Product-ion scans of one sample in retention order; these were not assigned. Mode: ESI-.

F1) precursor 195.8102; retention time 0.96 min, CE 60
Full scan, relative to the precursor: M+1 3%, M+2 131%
```
- 103.9189 (100)
- 61.9869 (24)
- 152.8942 (2)
- 96.9588 (2)
- 104.9193 (1)
```

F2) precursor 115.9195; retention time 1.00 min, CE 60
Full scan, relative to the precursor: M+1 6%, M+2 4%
```
- 99.9244 (100)
- 115.9194 (1)
```

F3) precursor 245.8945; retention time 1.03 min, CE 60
```
- 61.9869 (100)
- 99.9245 (4)
- 92.3423 (4)
- 69.5503 (2)
- 137.7510 (2)
- 73.8656 (2)
- 64.3438 (2)
- 74.8173 (2)
- 68.5059 (2)
- 58.6120 (2)
```

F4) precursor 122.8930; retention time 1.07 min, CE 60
```
- 87.9239 (100)
- 92.3432 (30)
- 114.3636 (24)
- 91.1197 (24)
- 111.8481 (23)
- 65.4994 (21)
- 80.2691 (20)
```

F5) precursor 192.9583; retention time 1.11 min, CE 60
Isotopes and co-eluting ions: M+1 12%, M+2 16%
```
- 61.9869 (100)
- 101.9235 (7)
```

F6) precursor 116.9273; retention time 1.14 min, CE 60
```
- 99.9244 (100)
- 116.9272 (13)
- 100.9245 (12)
```

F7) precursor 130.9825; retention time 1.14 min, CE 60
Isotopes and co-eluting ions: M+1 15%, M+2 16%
```
- 74.9923 (100)
- 61.9870 (59)
- 102.9871 (16)
- 75.9931 (13)
- 58.9973 (4)
```

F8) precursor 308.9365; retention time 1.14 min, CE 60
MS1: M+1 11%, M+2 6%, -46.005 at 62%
```
- 61.9869 (100)
- 92.3438 (1)
```

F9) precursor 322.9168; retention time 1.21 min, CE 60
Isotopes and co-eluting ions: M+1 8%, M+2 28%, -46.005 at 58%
```
- 61.9869 (100)
- 87.9238 (2)
- 194.9663 (2)
- 176.9551 (1)
- 88.9342 (1)
- 60.0407 (1)
```

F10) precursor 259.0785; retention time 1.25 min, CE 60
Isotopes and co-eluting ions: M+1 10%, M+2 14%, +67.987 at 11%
```
- 129.9983 (100)
- 74.9925 (45)
- 61.9867 (26)
- 140.8466 (25)
- 151.9923 (23)
```

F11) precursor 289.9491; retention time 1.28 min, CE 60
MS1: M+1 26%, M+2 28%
```
- 61.9869 (100)
- 118.9649 (12)
- 102.9873 (10)
- 103.9883 (2)
- 90.9698 (2)
- 87.9239 (2)
- 119.9769 (2)
- 104.9844 (1)
- 71.0265 (1)
- 140.0864 (1)
- 94.0671 (1)
- 57.9366 (1)
- 146.9602 (1)
```

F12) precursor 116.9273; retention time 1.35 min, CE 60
```
- 99.9244 (100)
- 116.9273 (19)
- 100.9245 (7)
```

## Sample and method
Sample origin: Rattus norvegicus
Mass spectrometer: Thermo Q Exactive Orbitrap
Dose: 0.07875 g/kg body weight
Treatment: Rhododendron molle extract
Material: feces
Health: CCl4-induced liver fibrosis
Time: 2 weeks
Run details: sample source: RM
Dataset: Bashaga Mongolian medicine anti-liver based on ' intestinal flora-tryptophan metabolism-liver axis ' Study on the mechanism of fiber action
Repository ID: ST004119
